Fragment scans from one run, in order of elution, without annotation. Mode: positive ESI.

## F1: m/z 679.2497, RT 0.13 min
      m/z    height
  337.104        48
  338.109         8
  339.106         1
  365.136       100
  366.140        19
  367.142         4
  391.082         2

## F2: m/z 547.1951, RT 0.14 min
      m/z    height
  233.078        15
  234.082         2
  337.105       100
  338.109        22
  339.110         4

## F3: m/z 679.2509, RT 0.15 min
      m/z    height
  243.103         1
  337.105        53
  338.111        12
  339.111         2
  365.136       100
  366.140        20
  367.140         2
  391.086         3
  485.079         1

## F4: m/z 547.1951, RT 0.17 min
      m/z    height
  233.079        13
  234.084         3
  337.105       100
  338.107        21
  339.113         4

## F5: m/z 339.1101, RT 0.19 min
      m/z    height
  105.034        22
  131.002         9
  149.013         4
  149.061         7
  163.076        25
  167.025         6
  169.019         8
  191.021         4
  197.012         4
  215.021         4
  253.014         4
  337.104       100
  339.113         4

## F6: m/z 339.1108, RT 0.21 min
      m/z    height
  105.033        40
  149.013         9
  149.062        17
  151.008         5
  163.077        14
  199.050         5
  220.980         4
  225.058         6
  233.069         5
  279.071         7
  337.105       100

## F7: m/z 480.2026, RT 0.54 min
      m/z    height
  105.033         3
  120.081       100
  121.085         7
  131.048         2
  149.061        10
  166.086        88
  167.063         2
  167.090        10
  233.075         2
  267.056         2
  337.103         5
  407.068         2

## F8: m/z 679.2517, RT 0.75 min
      m/z    height
  337.105        57
  338.108        10
  365.136       100
  366.139        22
  367.142         2

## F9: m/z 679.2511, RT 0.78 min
      m/z    height
  201.128         1
  337.042         1
  337.104        55
  338.107         9
  339.109         2
  365.135       100
  366.138        22
  367.143         4
  391.086         1

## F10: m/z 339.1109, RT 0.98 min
      m/z    height
  105.034        62
  149.012         5
  151.012         5
  163.077        26
  169.022         6
  183.099        22
  191.022         6
  197.011         9
  199.064        18
  215.023        11
  217.075        28
  235.086         7
  245.066        18
  248.088         5
  285.065         5
  337.103       100

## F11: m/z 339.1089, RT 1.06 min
      m/z    height
  105.033        29
  131.001         5
  149.009         8
  163.076        29
  167.024         7
  169.021         5
  179.001         7
  181.079         6
  183.098        10
  191.025         5
  199.064         8
  215.025         5
  217.075        18
  235.085         4
  245.066         8
  263.085         5
  337.067         8
  337.106       100

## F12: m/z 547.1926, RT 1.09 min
      m/z    height
  149.061         1
  215.027         2
  233.078        11
  234.081         2
  235.081         1
  337.105       100
  338.107        18
  339.110         3
  365.139         1
  407.056         2

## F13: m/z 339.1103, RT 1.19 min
      m/z    height
  105.033        31
  131.001         4
  149.012         6
  163.076        25
  181.083        22
  197.013         5
  215.021         7
  285.066         4
  337.105       100

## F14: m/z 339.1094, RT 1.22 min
      m/z    height
  105.033        43
  131.003         5
  149.012         8
  149.060         5
  151.009         8
  163.075        27
  181.082         9
  215.021         5
  229.037         4
  247.055         5
  337.028         5
  337.104       100

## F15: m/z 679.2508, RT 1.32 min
      m/z    height
  337.104        54
  338.107        12
  339.112         2
  365.069         1
  365.135       100
  366.139        21
  367.137         3
  391.092         1

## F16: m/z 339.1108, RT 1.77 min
      m/z    height
  105.033        31
  149.010        11
  149.061         5
  151.009         7
  163.075        28
  167.022         8
  169.020         5
  181.048         8
  187.032         4
  191.025         6
  215.024         5
  337.104       100

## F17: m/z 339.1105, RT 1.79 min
      m/z    height
  105.031        19
  131.001         7
  149.011         5
  163.076        32
  167.023         5
  169.016         6
  173.012         6
  181.050         8
  215.023         6
  247.049         7
  337.105       100
  339.107         7

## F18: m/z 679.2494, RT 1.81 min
      m/z    height
  243.099         2
  337.103        55
  338.105        10
  339.108         3
  365.073         3
  365.135       100
  366.139        25
  367.143         4
  485.078         1

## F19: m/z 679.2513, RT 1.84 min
      m/z    height
  243.095         1
  337.104        53
  338.107        12
  339.112         2
  365.052         1
  365.135       100
  366.094         1
  366.138        26
  367.140         4

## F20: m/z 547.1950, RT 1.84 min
      m/z    height
  233.078        13
  234.079         2
  337.104       100
  338.107        20
  339.111         3

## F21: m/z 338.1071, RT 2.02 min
      m/z    height
  105.032        24
  131.001        53
  149.011        58
  163.075        21
  167.022        23
  191.023        16
  217.033        20
  235.046        42
  247.048        19
  338.108       100

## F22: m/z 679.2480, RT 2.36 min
      m/z    height
  337.104        52
  338.107        10
  339.113         2
  365.044         2
  365.134       100
  365.194         1
  366.138        23
  367.140         2

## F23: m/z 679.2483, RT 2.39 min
      m/z    height
  243.096         2
  337.102        49
  338.107         9
  339.110         1
  365.036         1
  365.134       100
  366.137        24
  367.139         3

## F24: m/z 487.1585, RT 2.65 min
      m/z    height
  105.033         1
  149.059         1
  209.077        40
  210.078         4
  211.085         1
  225.125         1
  226.025         3
  241.138         1
  267.172         3
  299.141         1
  301.071       100
  302.074        15
  303.067         3
  319.084         2
  371.066         1
  485.202         1
  485.228         1

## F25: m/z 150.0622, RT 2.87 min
      m/z    height
   77.039        19
   95.049        29
  105.034       100
  106.047         4

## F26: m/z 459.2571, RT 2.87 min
      m/z    height
   81.034         3
  105.069         4
  116.069        11
  130.096         7
  149.059         5
  156.077         7
  157.106         4
  158.093        14
  163.070         3
  175.117       100
  176.120         8
  177.123         3
  181.049         3
  197.126         4
  208.032         6
  209.130         3
  233.075         7
  249.108         4
  251.121         6
  412.257         7
  413.260         3
  457.153        14
  459.259        16

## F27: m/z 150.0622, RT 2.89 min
      m/z    height
   77.038        32
   78.043         3
   95.049        34
  105.034       100
  106.037         6

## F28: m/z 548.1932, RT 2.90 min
      m/z    height
  117.068         2
  121.102         2
  122.027         4
  126.020         2
  129.069         2
  131.083         2
  143.085         2
  147.078         3
  149.057         2
  157.101         2
  159.116         2
  175.119         2
  185.131         2
  211.141         2
  233.077        16
  234.079         2
  239.122         3
  251.180         3
  267.149         2
  307.105         2
  309.125         2
  311.199         3
  337.102       100
  338.106        21
  339.103         2
  343.174         2
  365.126         3
  476.241         4

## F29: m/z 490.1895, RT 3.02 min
      m/z    height
  107.085         4
  121.100         4
  131.084         5
  133.100        11
  143.084         5
  145.100        15
  147.115        13
  155.087         3
  157.101        21
  159.117        19
  171.115         6
  173.132         4
  183.115         9
  185.132         6
  187.148         3
  197.131         9
  199.147        24
  200.150         3
  211.145         8
  213.162         9
  225.160         4
  251.177         3
  253.193       100
  254.197        20
  268.174         4
  271.204        50
  272.208        10
  351.158        13

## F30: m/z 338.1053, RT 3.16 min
      m/z    height
   84.042        31
   86.095        27
  105.033        33
  116.069        55
  153.056        28
  181.049        25
  197.130        26
  267.053        29
  292.188        31
  320.155        26
  338.108       100

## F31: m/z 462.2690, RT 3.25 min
      m/z    height
   77.005        23
   95.015        23
   99.044         4
  103.021         9
  109.100         4
  117.036         3
  121.030        14
  122.026         4
  145.067        43
  146.068         5
  147.046       100
  147.114         4
  148.049         8
  149.047         5
  158.080         5
  159.116         4
  165.058         5
  181.047         6
  185.132         3
  189.091        11
  191.071         9
  233.077         7
  233.119         5
  235.094         4
  249.110         6
  251.125         6
  449.215         3
  459.286         4

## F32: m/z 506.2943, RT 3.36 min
      m/z    height
   77.006        14
   95.015        15
  103.021         6
  121.031         5
  126.055        23
  138.052        13
  144.063         7
  145.068        32
  145.104         6
  146.068         4
  147.047       100
  148.047        11
  155.078         4
  165.057         7
  168.065         6
  181.048         6
  189.093        20
  191.068        13
  204.084         8
  219.096         5
  235.099         5
  261.103         5
  265.136         6
  267.155        91
  268.157        11
  309.123         5
  337.100         9
  503.279         4

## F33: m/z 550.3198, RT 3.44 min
      m/z    height
   77.005         7
   95.015         6
  121.031         8
  126.020         3
  145.067        18
  147.046        55
  148.002         3
  148.047         9
  165.056         4
  181.048         4
  189.093         9
  191.072        15
  233.076         6
  233.117         5
  235.097         4
  253.193         3
  267.156         3
  279.211         5
  285.128       100
  286.133        19
  287.130         4
  291.118        16
  301.090         5
  319.105        11
  337.103        20
  338.103         8
  401.156         6
  453.302         4

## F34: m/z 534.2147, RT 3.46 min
      m/z    height
  107.084        12
  126.021        12
  133.101        20
  140.051        12
  145.101        28
  147.116        19
  157.100        42
  159.116        45
  171.115        13
  185.131        12
  186.057        44
  197.131        11
  209.131        13
  211.146        20
  213.162        15
  223.146        14
  237.161        10
  253.193        86
  254.196        16
  279.208       100
  280.212        25
  297.219        34
  298.223        11
  311.180        14
  351.160        23
  377.174        14
  400.226        18
  418.237        15

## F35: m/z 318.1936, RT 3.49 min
      m/z    height
   95.049         3
   99.043         5
  105.033        36
  106.036        17
  107.042         3
  119.083         4
  121.100         6
  123.043         3
  125.056         4
  131.084         4
  135.079         6
  139.110         3
  143.086         6
  145.101         4
  147.041         3
  149.058       100
  150.062        72
  151.066         9
  157.100         3
  159.118         3
  161.093         3
  163.112         4
  167.032        13
  240.084         3
  245.065         3
  245.100         4
  245.133         3
  247.084         5

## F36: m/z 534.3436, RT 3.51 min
      m/z    height
   89.060        62
  103.076       100
  107.084        60
  122.025        57
  123.078        40
  125.099        33
  131.084        42
  133.085        81
  137.097        44
  145.100        45
  147.102        60
  157.099        70
  159.115        63
  171.116        43
  175.112        34
  177.112        52
  187.111        36
  211.147        37
  253.193        60
  263.076        49
  265.139        37
  277.192        51
  279.210        44
  295.204        86
  297.220        60
  347.145        54
  349.155        44
  351.164        36

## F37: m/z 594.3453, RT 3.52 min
      m/z    height
   77.003         9
   95.016        10
  122.026         9
  145.066        25
  147.045       100
  148.046        12
  151.038        14
  159.116        11
  165.056        11
  167.069        40
  173.059        24
  189.091        19
  190.060        12
  191.072        32
  205.084        54
  217.084        19
  223.092         9
  235.095        21
  247.093        12
  263.080         9
  265.102        10
  269.188        50
  323.151         9
  330.106         8
  337.104        17
  383.138        12
  391.194        12
  407.198        10

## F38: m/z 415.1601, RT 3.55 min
      m/z    height
   86.060         3
  107.085         3
  133.099         5
  135.114         3
  145.100         8
  147.114         5
  157.101         5
  159.115        10
  161.130         4
  173.060         3
  189.042         5
  199.145         3
  209.046         7
  227.057        28
  228.061         4
  245.067        88
  246.073         8
  255.209         4
  263.078       100
  264.081        10
  279.209         7
  281.089         8
  296.233         3
  314.244         4
  315.245         3
  412.215         5
  413.215         3
  415.159         8

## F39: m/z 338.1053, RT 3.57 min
      m/z    height
   95.086        27
  105.034        31
  123.076        27
  135.082        51
  137.097        42
  147.117        38
  149.092        32
  153.089        28
  157.102        35
  159.116        55
  161.097        30
  167.068        35
  191.104        44
  321.171        38
  338.104       100

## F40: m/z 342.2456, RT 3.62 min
      m/z    height
   87.078         7
   89.059        78
   93.069         4
   95.050         4
   95.084         4
  105.033       100
  106.036         9
  107.084         4
  109.104         4
  123.079         4
  125.059         7
  131.106        18
  133.085        32
  149.094         5
  151.037         5
  153.089         5
  155.033         9
  163.074        90
  164.078         8
  169.048         9
  170.056        23
  175.134         8
  177.090         5
  177.112        10
  181.047        18
  182.052         4
  191.068         4
  205.121         4

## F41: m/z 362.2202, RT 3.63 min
      m/z    height
   89.060        10
  105.033        57
  107.084         6
  163.075        66
  164.078         8
  165.090         5
  175.111         5
  181.050         6
  185.109         6
  199.086         6
  199.120        12
  200.091        19
  201.095         7
  213.101        15
  214.105         5
  227.117        10
  228.087         7
  241.097        12
  255.110        37
  256.112         9
  271.106         8
  273.121       100
  274.125        15
  283.105        23
  284.112         9
  301.116        36
  302.120         8
  333.145         7

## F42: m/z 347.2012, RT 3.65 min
      m/z    height
  101.058         5
  105.068         7
  120.079         6
  125.059         9
  125.095         8
  133.099         6
  137.058         7
  137.093         6
  145.100         7
  149.058         9
  151.075         4
  159.118        10
  161.094         6
  163.073         9
  163.110         6
  165.084         5
  169.083         6
  193.086         5
  199.106         5
  207.100         8
  209.112         8
  251.177         5
  253.191         5
  286.178         8
  293.174        10
  304.192        11
  333.165         6
  347.200       100

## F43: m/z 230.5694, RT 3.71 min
      m/z    height
   56.967         1
   77.039         6
   95.049        12
  100.990         2
  105.033       100
  106.036        10
  116.999         2
  119.001         2
  137.011         1
  145.016         3
  149.058        53
  150.062         7
  160.989        16
  161.993         2
  163.026         5
  179.000        30
  180.003         3
  181.036         4
  184.002         2
  197.010        54
  198.013         4
  202.014         2
  215.020        78
  216.024         7
  217.025         1
  219.015         1

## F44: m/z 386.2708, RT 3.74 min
      m/z    height
   87.079        16
   89.059       100
  105.033        18
  105.070         4
  117.068         4
  117.090         4
  131.085         5
  131.105        28
  133.086        52
  137.059        16
  145.101         6
  149.059        10
  153.055         4
  157.101         7
  171.111         4
  175.132         6
  177.110        22
  178.999         6
  181.048        14
  197.010         9
  213.160         4
  215.020        13
  240.181         4
  267.051        12
  282.079        13
  285.060        16
  365.016         4
  369.249         5

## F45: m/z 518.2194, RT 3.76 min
      m/z    height
  105.068        16
  119.083        18
  122.025        25
  131.084        22
  133.098        27
  135.077        18
  143.084        15
  145.099        29
  146.102        13
  147.116        23
  149.130        18
  157.100        24
  159.116        28
  171.116        13
  173.131        27
  199.147        23
  211.145        14
  213.163        14
  255.207        14
  279.208        20
  281.223       100
  282.226        20
  297.220        13
  305.132        65
  307.149        17
  313.195        14
  353.244        20
  379.189        18

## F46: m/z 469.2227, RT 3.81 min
      m/z    height
   89.059        75
  119.085        19
  124.080        19
  131.084        15
  133.085        91
  144.076        24
  145.100        30
  147.116        22
  157.100        20
  159.115        27
  173.131        17
  177.110        48
  185.131        15
  211.145        18
  213.160        18
  245.150        18
  247.168        15
  253.157        15
  261.109        17
  335.234        41
  337.248        20
  341.245        26
  353.243        90
  354.248        28
  355.260       100
  356.261        19
  369.238        15
  371.257        51

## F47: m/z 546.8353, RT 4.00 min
      m/z    height
   89.059        23
  102.067         5
  107.085         4
  124.080         4
  131.105         2
  133.085        30
  135.115         3
  144.076         3
  155.100         3
  157.099         3
  159.115         3
  175.134         3
  177.111        11
  221.135         3
  233.077        18
  253.193         3
  265.155         3
  315.207         2
  333.222         3
  335.232         4
  337.101       100
  338.103        17
  339.108         3
  353.242         5
  476.244         3
  478.256         4
  501.310         3
  545.276         5

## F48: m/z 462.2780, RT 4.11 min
      m/z    height
  107.048        18
  119.084        20
  121.064        18
  133.100        28
  147.081        58
  147.114        23
  149.094        25
  157.099        15
  158.078        15
  159.079        20
  159.115        31
  161.096        17
  173.094        42
  175.110        16
  187.074        21
  189.089        20
  199.146        23
  209.129        30
  213.131        16
  239.139        16
  281.149        29
  281.187        16
  283.165       100
  333.218        67
  334.223        17
  351.230        54
  352.234        28
  426.259        29

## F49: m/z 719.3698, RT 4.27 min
      m/z    height
   84.044         3
  126.053        38
  127.055         2
  138.054         8
  139.057         2
  144.064         2
  144.099         2
  168.064         6
  186.074         8
  187.077         1
  204.084       100
  205.087        11
  206.088         1
  462.263         3
  463.262         1
  480.270         2

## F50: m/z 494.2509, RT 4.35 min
      m/z    height
  126.020       100
  131.085        10
  145.100        14
  147.116        17
  157.099        11
  159.116        33
  161.130        11
  173.131        12
  177.127        10
  185.131        14
  197.131        10
  199.146        23
  208.062        33
  209.130        29
  211.148        12
  213.162        20
  227.141        11
  227.179        10
  231.172        10
  319.239        24
  333.219        12
  337.249        65
  355.258        17
  391.210        11
  462.263        63
  471.166        13
  480.273        14
  489.177        23

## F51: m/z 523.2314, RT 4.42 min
      m/z    height
  107.083         1
  121.101         1
  127.037         3
  133.098         1
  157.101         1
  159.115         2
  169.048         5
  170.055         2
  253.190         1
  257.225         1
  425.264       100
  426.268        32
  427.270         5
  443.275        27
  444.278         9
  445.281         1
  523.232        34

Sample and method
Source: Homo sapiens
Instrument: maXis
Study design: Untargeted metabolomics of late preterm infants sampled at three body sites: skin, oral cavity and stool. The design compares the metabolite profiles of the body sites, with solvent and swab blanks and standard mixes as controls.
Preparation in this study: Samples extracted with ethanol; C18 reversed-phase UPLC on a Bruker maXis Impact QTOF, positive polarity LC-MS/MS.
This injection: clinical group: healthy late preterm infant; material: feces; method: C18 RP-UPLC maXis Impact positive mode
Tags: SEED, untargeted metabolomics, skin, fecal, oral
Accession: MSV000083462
